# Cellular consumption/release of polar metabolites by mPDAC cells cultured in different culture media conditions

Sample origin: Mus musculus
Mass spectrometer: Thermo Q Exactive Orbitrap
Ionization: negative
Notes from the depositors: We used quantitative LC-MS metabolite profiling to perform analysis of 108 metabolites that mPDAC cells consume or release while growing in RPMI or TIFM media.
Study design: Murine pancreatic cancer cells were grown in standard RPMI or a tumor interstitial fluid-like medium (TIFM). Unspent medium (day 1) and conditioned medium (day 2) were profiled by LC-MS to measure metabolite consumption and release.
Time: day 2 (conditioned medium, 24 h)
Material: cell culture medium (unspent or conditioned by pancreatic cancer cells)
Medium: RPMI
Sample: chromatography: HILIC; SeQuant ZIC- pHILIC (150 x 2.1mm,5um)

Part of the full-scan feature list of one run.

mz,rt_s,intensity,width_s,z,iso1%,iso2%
111.021,617,2.7e4,39,-,-,-
129.028,617,2.5e4,10,-,-,-
156.068,617,2.4e4,11,-,-,-
316.113,618,1.7e5,13,-,-,-
219.067,618,1.7e5,12,-,-,-
150.024,618,1.6e5,7,-,-,-
138.971,618,8.3e4,118,1,16,-
208.085,618,7.9e4,15,-,-,-
203.035,618,6.6e4,8,-,-,-
238.130,618,4.7e4,40,-,-,-
288.999,618,4.3e4,7,-,-,-
301.056,618,4.1e4,7,-,-,-
109.050,618,3.9e4,10,-,-,-
291.051,618,3.3e4,6,-,-,-
135.031,618,3.0e4,34,-,-,-
234.993,618,2.7e4,6,-,-,-
340.917,618,1.9e4,7,-,-,-
75.029,619,6.0e4,12,-,-,-
290.139,619,5.7e4,9,-,-,-
381.102,619,4.7e4,13,-,-,-
172.021,619,3.6e4,8,-,-,-
397.991,620,1.0e5,11,-,-,-
266.942,620,9.0e4,11,-,-,-
78.036,620,5.1e4,6,-,-,-
151.088,620,4.8e4,14,-,-,-
213.039,620,4.7e4,15,-,-,-
250.078,620,4.6e4,7,-,-,-
188.094,620,4.4e4,26,-,-,-
142.052,620,3.7e4,39,-,-,-
160.063,620,3.7e4,37,-,-,-
116.072,620,2.5e4,10,-,-,-
179.925,620,2.2e4,8,-,-,-
268.097,620,2.1e4,7,-,-,-
113.226,620,1.9e4,31,-,-,-
403.008,622,2.2e5,13,-,-,-
317.098,622,2.1e5,12,-,-,-
470.177,622,9.9e4,7,-,-,-
151.074,622,9.0e4,14,-,-,-
78.960,622,8.9e4,8,-,-,-
151.044,622,8.4e4,8,-,-,-
322.010,622,4.1e4,12,-,-,-
159.456,622,4.1e4,30,-,-,-
137.987,622,3.3e4,11,-,-,-
199.956,622,3.2e4,17,-,-,-
276.714,622,2.6e4,12,-,-,-
94.774,622,2.5e4,15,-,-,-
170.998,623,2.1e5,73,-,-,-
188.964,623,1.0e5,11,-,-,-
326.112,623,1.0e5,12,-,-,-
159.516,623,9.6e4,9,-,-,-
263.057,623,9.1e4,7,-,-,-
226.096,623,8.7e4,12,-,-,-
324.027,623,5.6e4,15,-,-,-
159.573,623,4.8e4,11,-,-,-
523.382,623,4.1e4,11,-,-,-
465.160,623,4.0e4,11,-,-,-
423.940,623,3.9e4,18,-,-,-
156.344,623,3.8e4,11,-,-,-
115.968,623,3.7e4,7,-,-,-
206.119,623,3.2e4,8,-,-,-
144.137,623,3.2e4,32,-,-,-
237.872,623,3.2e4,25,-,-,-
245.159,623,3.1e4,23,-,-,-
188.458,623,2.9e4,7,-,-,-
108.137,623,2.9e4,30,-,-,-
271.378,623,2.9e4,7,-,-,-
753.814,623,2.9e4,9,-,-,-
149.317,623,2.8e4,27,-,-,-
104.004,623,2.8e4,32,-,-,-
500.058,623,2.8e4,11,-,-,-
165.602,623,2.7e4,23,-,-,-
86.025,623,2.7e4,24,-,-,-
638.230,623,2.4e4,8,-,-,-
119.946,623,2.4e4,8,-,-,-
81.553,623,2.3e4,24,-,-,-
78.090,623,2.1e4,32,-,-,-
140.834,623,2.0e4,11,-,-,-
74.844,623,1.9e4,34,-,-,-
152.061,624,2.2e5,11,-,-,-
106.070,624,1.5e5,11,-,-,-
102.057,624,1.3e5,17,-,-,-
267.013,624,1.2e5,11,-,-,-
147.044,624,9.5e4,12,-,-,-
293.101,624,6.3e4,9,-,-,-
364.064,624,5.4e4,8,-,-,-
499.169,624,4.8e4,8,-,-,-
553.832,624,4.7e4,7,-,-,-
177.042,624,4.6e4,31,-,-,-
516.135,624,4.2e4,8,-,-,-
250.990,624,3.9e4,8,-,-,-
116.037,624,3.9e4,13,-,-,-
662.412,624,3.4e4,11,-,-,-
279.083,624,3.3e4,12,-,-,-
469.738,624,3.2e4,33,-,-,-
294.399,624,3.1e4,11,-,-,-
307.118,624,3.0e4,8,-,-,-
333.016,624,2.9e4,7,-,-,-
360.118,624,2.9e4,32,-,-,-
167.048,624,2.9e4,13,-,-,-
506.351,624,2.9e4,18,-,-,-
